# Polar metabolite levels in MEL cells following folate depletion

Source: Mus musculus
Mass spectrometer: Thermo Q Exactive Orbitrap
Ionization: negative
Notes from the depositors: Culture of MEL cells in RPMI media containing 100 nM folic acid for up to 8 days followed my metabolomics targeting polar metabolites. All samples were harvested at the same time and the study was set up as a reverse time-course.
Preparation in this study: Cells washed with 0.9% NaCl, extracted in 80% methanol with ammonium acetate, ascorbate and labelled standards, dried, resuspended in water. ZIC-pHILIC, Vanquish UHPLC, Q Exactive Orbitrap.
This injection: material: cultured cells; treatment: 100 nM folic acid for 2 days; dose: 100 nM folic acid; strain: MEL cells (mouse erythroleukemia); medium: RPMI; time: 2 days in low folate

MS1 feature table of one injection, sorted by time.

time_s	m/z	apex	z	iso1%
1213	99.009	1.3e5	-	-
1213	116.969	3.5e4	-	-
1214	202.919	1.1e5	-	-
1214	116.918	7.1e4	-	-
1216	258.885	3.8e4	-	-
1217	194.950	1.4e5	-	-
1219	210.927	9.7e4	-	-
1219	116.929	7.3e4	-	-
1219	161.945	4.5e4	-	-
1220	266.893	3.1e4	-	-
1222	84.009	5.0e5	-	-
1222	90.972	2.5e5	-	-
1225	110.025	2.0e5	-	-
1232	101.025	2.0e5	-	-
1232	96.978	8.7e4	-	-
1232	162.941	4.1e4	-	-
1234	84.009	3.5e5	-	-
1234	464.765	5.5e4	-	-
1238	382.820	7.2e4	-	-
1241	84.009	5.5e5	-	-
1248	84.009	3.9e5	-	-
1249	90.972	3.4e5	-	-
1249	116.929	2.8e5	-	-
1249	96.978	8.8e4	-	-
